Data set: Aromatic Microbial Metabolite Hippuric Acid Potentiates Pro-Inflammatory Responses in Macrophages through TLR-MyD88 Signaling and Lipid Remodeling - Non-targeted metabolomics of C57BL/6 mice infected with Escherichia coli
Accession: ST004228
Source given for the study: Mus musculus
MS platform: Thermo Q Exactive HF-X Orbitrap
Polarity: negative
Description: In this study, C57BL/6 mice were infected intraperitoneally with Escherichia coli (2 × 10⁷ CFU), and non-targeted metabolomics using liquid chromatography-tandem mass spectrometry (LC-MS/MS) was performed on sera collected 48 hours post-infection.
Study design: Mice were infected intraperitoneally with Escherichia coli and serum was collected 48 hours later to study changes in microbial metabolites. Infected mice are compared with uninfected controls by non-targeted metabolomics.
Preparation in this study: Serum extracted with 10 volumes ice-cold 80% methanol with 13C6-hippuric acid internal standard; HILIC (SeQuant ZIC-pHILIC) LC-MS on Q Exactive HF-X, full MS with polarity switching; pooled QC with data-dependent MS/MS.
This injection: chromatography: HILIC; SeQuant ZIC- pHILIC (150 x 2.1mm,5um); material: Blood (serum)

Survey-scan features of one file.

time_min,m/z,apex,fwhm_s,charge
11.44,91.0220,6.5e6,30,-
11.48,86.9747,5.9e6,55,-
11.50,174.9566,1.7e8,19,-
11.50,156.9460,4.4e7,4,-
11.50,157.1233,6.0e6,4,-
11.61,91.0220,6.1e6,7,-
11.63,93.0345,5.6e6,14,-
11.68,156.9460,3.8e7,8,-
11.72,94.9806,6.9e6,8,-
11.74,91.0220,6.5e6,8,-
11.91,91.0220,6.2e6,17,-
11.97,94.9805,7.4e6,14,-
12.08,138.0195,5.6e6,8,-
12.10,156.9460,3.2e7,6,-
12.10,91.0220,6.3e6,6,-
12.13,94.9806,7.0e6,12,-
12.32,94.9806,7.1e6,12,-
12.38,274.8821,2.1e7,109,-
12.40,156.9460,3.0e7,11,-
12.45,91.0221,6.4e6,7,-
12.49,91.0221,7.0e6,6,-
12.49,157.1233,5.9e6,10,-
12.57,91.0220,6.6e6,7,-
12.57,93.0345,5.6e6,9,-
12.68,156.9460,3.0e7,5,-
12.68,94.9806,7.0e6,12,-
12.68,157.1233,5.7e6,10,-
12.72,91.0220,6.6e6,6,-
12.77,156.9460,2.9e7,8,-
12.79,157.1233,5.7e6,14,-
12.81,94.9806,6.5e6,5,-
12.92,174.9566,1.0e8,9,-
12.92,156.9461,2.7e7,9,-
13.04,174.9566,9.9e7,8,1
13.04,91.0221,6.4e6,3,-
13.04,138.0196,6.0e6,36,-
13.15,94.9806,6.5e6,10,-
13.24,156.9460,2.6e7,5,-
13.24,94.9806,6.4e6,41,-
13.24,138.0196,5.8e6,5,-
13.28,91.0221,6.8e6,18,-
13.38,156.9460,2.5e7,11,-
13.38,91.0220,6.6e6,8,-
13.51,174.9566,9.4e7,34,-
13.53,156.9461,2.7e7,18,-
13.56,91.0221,6.3e6,10,-
13.68,156.9460,2.4e7,8,-
13.68,91.0221,6.7e6,10,-
13.70,93.0346,5.7e6,10,-
13.81,138.0196,5.8e6,43,-
13.83,157.1233,5.7e6,11,-
13.85,91.0221,6.9e6,18,-
13.87,156.9461,2.4e7,11,-
13.88,94.9806,5.9e6,8,-
13.98,156.9460,2.3e7,3,-
14.17,174.9566,9.0e7,34,-
14.17,156.9461,2.3e7,7,-
14.19,91.0221,7.1e6,34,-
14.22,156.9461,2.4e7,9,-
14.28,138.0196,5.7e6,34,-
14.56,174.9566,8.7e7,52,-
14.56,156.9461,2.3e7,15,-
14.58,274.8821,1.5e7,132,-
14.58,94.9807,5.9e6,5,-
14.62,156.9461,2.2e7,7,-
14.64,91.0221,6.7e6,6,-
14.69,94.9806,5.9e6,12,-
14.71,91.0221,6.8e6,11,-
14.77,138.0196,5.7e6,54,-
14.90,156.9461,2.2e7,7,-
14.96,91.0221,7.0e6,18,-
14.98,94.9806,5.9e6,26,-
15.15,91.0221,6.7e6,10,-
15.18,91.0220,6.6e6,6,-
15.32,157.1233,5.7e6,9,-
15.45,138.0196,5.6e6,34,-
15.47,174.9566,7.9e7,8,-
15.56,174.9567,8.0e7,18,-
15.67,156.9461,1.9e7,8,-
15.67,94.9806,5.9e6,14,-
15.69,91.0221,6.7e6,18,-
15.82,100.9856,1.0e7,5,-
15.82,144.9754,7.2e6,5,-
15.84,196.9387,1.0e7,11,-
15.84,94.9806,6.1e6,9,-
15.90,162.9601,2.8e7,3,-
15.90,188.9393,1.5e7,5,-
15.92,100.9856,4.0e7,4,-
15.92,196.9387,1.4e7,17,-
15.96,122.9675,5.1e7,6,-
16.01,100.9856,7.3e7,11,-
16.01,122.9676,6.5e7,7,-
16.07,122.9676,7.2e7,3,-
16.07,206.9500,1.2e7,13,1
16.07,140.9782,9.4e6,13,-
16.09,96.9883,1.3e7,20,-
16.09,80.0118,5.7e6,8,-
16.11,162.9601,1.7e8,11,1
16.11,334.8964,8.5e7,16,1
16.11,400.8682,8.2e7,16,1
16.11,122.9675,7.2e7,4,1
16.11,166.9574,5.3e7,20,1
16.11,144.9754,4.4e7,16,-
16.11,347.8860,2.9e7,13,1
16.11,440.8608,2.5e7,13,-
16.11,367.8822,2.4e7,13,1
16.11,184.9680,2.0e7,20,1
16.11,506.8326,1.4e7,13,1
16.11,272.9219,9.7e6,16,-
16.11,258.9132,6.1e6,21,-
16.12,228.9319,1.5e8,12,1
16.12,188.9394,9.1e7,18,-
16.12,100.9856,8.0e7,13,-
16.12,294.9037,7.6e7,16,1
16.12,268.9246,4.4e7,17,1
16.12,612.7975,1.3e7,13,1
16.12,140.9782,9.3e6,7,-
16.12,312.9145,8.0e6,16,1
16.16,122.9675,6.7e7,10,1
16.18,144.9754,4.2e7,9,-
16.25,100.9856,5.0e7,7,-
16.29,100.9856,4.7e7,7,-
16.29,196.9387,1.3e7,16,1
16.29,91.0221,6.7e6,10,-
16.31,204.9133,6.7e6,11,1
16.42,91.0221,6.7e6,7,-
16.42,94.9806,6.4e6,12,-
16.44,116.9595,8.8e6,8,1
16.44,160.9494,8.4e6,8,1
16.44,156.9461,7.6e6,8,-
16.48,116.9596,8.3e6,6,1
16.48,94.9806,6.5e6,28,-
16.56,91.0221,6.4e6,11,-
16.61,156.9461,9.3e6,10,-
16.63,91.0221,6.1e6,6,-
16.78,156.9461,1.3e7,7,-
16.92,174.9567,6.4e7,35,-
16.92,156.9461,1.5e7,8,-
16.97,91.0221,7.0e6,26,-
17.01,174.9566,6.8e7,6,-
17.12,174.9567,6.8e7,7,-
17.14,91.0221,6.8e6,6,-
17.24,156.9461,1.6e7,22,-
17.26,174.9566,6.9e7,11,1
17.35,91.0221,6.8e6,7,-
17.41,174.9566,6.8e7,6,-
17.41,156.9461,1.6e7,6,-
17.43,274.8821,1.0e7,129,-
17.46,91.0221,6.1e6,7,-
17.52,91.0220,6.9e6,16,-
17.56,174.9566,6.8e7,10,-
17.58,156.9461,1.6e7,9,-
17.67,174.9566,6.6e7,11,-
17.67,156.9460,1.7e7,10,-
17.75,91.0221,6.6e6,15,-
17.82,174.9566,6.7e7,5,-
17.84,156.9460,1.6e7,8,-
18.03,156.9461,1.7e7,12,-
18.03,91.0221,6.7e6,12,-
18.16,174.9566,6.9e7,25,1
18.16,350.9208,1.5e7,120,-
18.18,156.9461,1.7e7,7,1
18.31,174.9566,6.6e7,9,-
18.33,156.9460,1.6e7,5,-
18.37,91.0221,6.3e6,7,-
18.45,156.9460,1.7e7,24,-
18.84,174.9566,6.7e7,18,-
18.84,156.9460,1.6e7,18,-
18.94,91.0221,5.8e6,8,-
19.07,116.9285,8.8e6,15,-
19.09,194.9059,1.1e7,9,-
19.09,94.9806,7.3e6,8,-
19.13,94.9806,7.0e6,9,-
19.37,138.0196,5.7e6,24,-
19.39,93.0346,5.8e6,15,-
19.43,91.0221,6.4e6,13,-
19.45,163.1128,1.1e7,15,1
19.47,94.9806,9.4e6,22,-
19.47,93.0345,5.9e6,7,-
19.49,91.0220,6.4e6,3,-
19.54,93.0346,5.7e6,6,-
19.58,91.0221,6.6e6,6,-
19.64,93.0345,6.7e6,8,-
19.68,94.9806,1.1e7,5,-
19.68,91.0221,6.7e6,18,-
19.68,93.0346,6.0e6,7,-
19.70,138.0196,5.9e6,18,-
19.70,115.0765,5.8e6,5,-
19.70,143.1076,5.6e6,21,-
19.72,94.9806,1.1e7,10,-
19.72,101.0607,5.8e6,11,-
19.75,93.0345,6.4e6,17,-
19.83,94.9806,1.1e7,10,-
19.87,157.1233,5.7e6,18,-
19.91,138.0196,5.9e6,6,-
19.91,115.0764,5.8e6,17,-
19.95,94.9806,1.0e7,7,-
19.95,143.1077,5.9e6,5,-
19.95,157.1233,5.7e6,13,1
19.96,91.0221,6.5e6,8,-
19.96,101.0607,5.8e6,13,-
19.98,93.0345,6.1e6,10,-
20.00,94.9806,9.3e6,6,-
20.04,138.0196,5.9e6,8,-
20.04,143.1077,5.7e6,16,-
20.06,91.0221,6.3e6,6,-
20.06,93.0345,5.8e6,3,-
20.14,94.9806,8.6e6,8,-
20.14,93.0345,5.8e6,3,-
20.23,93.0346,6.3e6,16,-
20.25,94.9806,8.4e6,10,-
20.25,91.0221,6.6e6,17,-
20.25,138.0197,6.0e6,6,-
20.25,115.0765,5.9e6,7,-
20.27,157.1233,5.8e6,13,1
20.27,143.1077,5.8e6,5,-
20.29,138.0196,6.1e6,15,-
20.37,94.9806,8.2e6,5,-
20.38,143.1076,5.8e6,7,-
20.44,94.9807,8.0e6,6,-
20.44,115.0764,6.0e6,16,-
20.44,101.0608,5.7e6,6,-
20.52,94.9806,8.3e6,17,-
20.52,93.0345,6.7e6,14,-
20.52,143.1077,6.2e6,7,-
20.52,138.0196,6.1e6,14,-
20.52,157.1233,5.9e6,14,-
20.57,143.1076,6.1e6,6,-
20.61,101.0607,6.1e6,6,-
20.67,101.0608,5.8e6,9,-
20.71,91.0220,6.6e6,15,-
20.71,157.1233,5.8e6,7,-
20.73,93.0345,7.0e6,6,-
20.73,143.1076,6.3e6,9,-
20.73,101.0607,6.0e6,7,-
20.75,115.0764,6.2e6,8,-
20.77,91.0221,6.5e6,10,-
20.86,94.9807,8.0e6,10,-
20.92,93.0346,7.0e6,8,-
20.92,91.0220,6.7e6,3,-
20.92,115.0764,6.4e6,13,-
20.92,143.1077,6.4e6,5,-
20.92,138.0196,6.3e6,5,-
20.92,157.1234,6.1e6,9,-
20.92,101.0608,6.1e6,11,-
20.94,94.9806,8.5e6,11,-
20.96,115.0764,6.4e6,3,-
20.98,91.0220,6.1e6,7,-
21.05,94.9806,8.5e6,5,-
21.05,93.0345,7.0e6,8,-
21.05,143.1076,6.2e6,8,-
21.05,138.0196,6.1e6,8,-
21.07,91.0221,6.5e6,16,-
21.07,115.0764,6.1e6,8,-
21.13,101.0608,6.3e6,6,-
21.13,143.1077,6.2e6,6,-
21.19,94.9806,8.1e6,6,-
21.19,115.0764,6.2e6,7,-
21.19,101.0607,6.0e6,6,-
21.20,138.0195,6.0e6,10,-
21.20,143.1076,6.0e6,10,-
21.20,157.1233,5.8e6,7,-
21.22,94.9806,8.7e6,30,-
21.22,101.0607,6.2e6,11,-
21.36,91.0221,6.3e6,7,-
21.36,101.0607,6.2e6,9,-
21.39,93.0345,7.3e6,29,-
21.39,115.0764,6.3e6,29,-
21.39,101.0607,6.1e6,5,-
21.43,143.1076,6.2e6,9,-
21.51,101.0608,6.3e6,8,-
21.51,138.0196,6.2e6,14,-
21.55,143.1076,6.4e6,9,-
21.57,115.0764,6.1e6,5,-
21.58,101.0607,6.1e6,7,-
21.58,138.0196,6.0e6,8,-
21.60,94.9806,8.6e6,8,-
21.60,93.0345,7.4e6,8,-
21.60,115.0764,6.5e6,13,-
21.60,157.1233,6.0e6,9,1
21.64,101.0607,5.8e6,6,-
21.66,94.9806,8.1e6,8,-
21.68,93.0345,7.1e6,7,-
21.72,91.0220,6.5e6,6,-
21.72,143.1076,6.3e6,9,-
21.76,91.0220,5.9e6,8,-
21.87,138.0197,5.8e6,7,-
21.93,91.0221,6.5e6,5,-
21.93,115.0764,6.4e6,11,-
21.93,143.1077,6.3e6,9,-
21.93,157.1233,6.0e6,6,-
21.95,138.0196,6.2e6,17,-
21.97,101.0608,6.1e6,5,-
21.98,93.0346,7.0e6,8,-
21.98,91.0221,6.2e6,7,-
22.06,94.9806,8.4e6,23,-
22.06,93.0346,6.9e6,8,-
22.06,91.0221,6.4e6,14,-
22.08,101.0607,6.2e6,16,-
22.16,93.0345,7.1e6,7,-
22.16,115.0763,6.3e6,11,-
22.27,94.9805,8.2e6,14,-
22.31,91.0220,6.0e6,6,-
22.33,93.0345,7.1e6,8,-
22.35,138.0195,6.1e6,15,-
22.35,157.1232,5.9e6,10,-
22.37,143.1076,6.2e6,8,-
22.40,94.9806,7.6e6,7,-
22.40,93.0346,6.9e6,5,-
22.40,91.0221,6.2e6,8,-
22.50,143.1076,6.3e6,9,-
22.50,91.0220,6.3e6,8,-
22.52,115.0763,6.4e6,29,-
22.52,101.0607,6.2e6,9,-
22.52,157.1233,6.0e6,11,-
22.56,93.0345,7.2e6,6,-
22.57,138.0196,6.1e6,6,-
22.57,101.0607,6.0e6,5,-
22.59,94.9806,8.1e6,5,-
22.59,93.0345,7.1e6,23,-
22.61,91.0220,6.5e6,14,-
22.67,94.9805,8.3e6,8,-
22.69,115.0763,6.4e6,16,-
22.73,101.0607,6.4e6,17,-
22.80,94.9806,7.7e6,5,-
22.80,157.1233,6.1e6,16,-
22.84,91.0221,6.2e6,10,-
22.86,101.0608,6.0e6,7,-
22.88,115.0764,5.8e6,6,-
22.94,115.0764,6.4e6,7,-
22.96,91.0221,5.9e6,6,-
22.97,138.0196,6.2e6,10,-
22.99,157.1233,6.0e6,10,-
23.05,101.0607,6.2e6,5,-
23.05,138.0196,6.1e6,5,-
23.07,91.0220,6.7e6,9,-
23.07,115.0764,6.4e6,9,-
23.09,94.9806,8.5e6,9,-
23.15,91.0221,6.1e6,7,-
23.16,91.0220,6.5e6,5,-
23.18,93.0345,7.3e6,19,-
23.18,101.0607,6.4e6,10,-
23.18,138.0196,6.0e6,5,-
23.30,93.0345,7.4e6,9,-
23.32,94.9806,8.7e6,15,-
23.32,143.1076,6.7e6,10,-
23.32,138.0196,6.1e6,8,-
23.34,157.1233,6.1e6,15,-
23.35,91.0221,6.4e6,5,-
23.39,143.1076,6.3e6,7,-
23.41,91.0221,6.8e6,16,-
23.43,93.0345,7.7e6,25,-
23.43,115.0764,6.7e6,24,-
23.43,101.0607,6.5e6,10,-
23.43,138.0196,6.4e6,18,-
23.60,94.9806,8.3e6,7,-
23.64,101.0608,6.1e6,6,-
23.66,143.1077,6.8e6,6,-
23.68,91.0221,6.5e6,3,-
23.68,101.0608,6.4e6,11,-
23.75,143.1076,6.7e6,6,-
23.81,91.0221,6.6e6,13,-
23.83,94.9806,9.2e6,15,-
23.83,93.0346,7.7e6,11,-
23.83,138.0196,6.2e6,8,-
23.87,91.0221,6.2e6,5,-
23.89,93.0346,7.7e6,3,-
23.89,138.0196,5.9e6,5,-
23.92,143.1076,7.0e6,13,-
23.94,91.0221,6.3e6,9,-
23.98,94.9805,9.1e6,7,-
23.98,93.0345,7.8e6,8,-
23.98,101.0607,6.2e6,9,-
24.06,157.1233,7.0e6,26,-
24.06,143.1076,6.8e6,10,-
24.08,91.0220,6.9e6,13,-
24.08,115.0764,6.8e6,22,-
24.08,138.0196,6.4e6,16,-
24.08,101.0607,6.1e6,8,-
24.08,166.0543,6.0e6,28,-
24.11,94.9806,9.3e6,7,-
24.17,93.0346,7.4e6,6,-
24.19,157.1233,7.1e6,15,-
24.19,143.1077,6.9e6,6,-
24.19,91.0221,6.9e6,10,-
24.19,101.0608,6.6e6,13,-
24.25,93.0346,7.8e6,9,-
24.27,91.0221,6.3e6,5,-
24.30,115.0764,6.2e6,7,-
24.34,115.0763,6.5e6,14,-
24.34,138.0196,6.1e6,13,-
24.36,93.0345,8.0e6,19,-
24.36,143.1076,6.6e6,8,-
24.36,166.0542,6.0e6,9,-
24.40,94.9805,9.6e6,11,-
24.49,157.1233,7.1e6,11,-
24.53,94.9805,9.4e6,5,-
24.53,101.0607,6.5e6,21,-
24.59,143.1076,6.7e6,7,-
24.59,115.0764,6.7e6,8,-
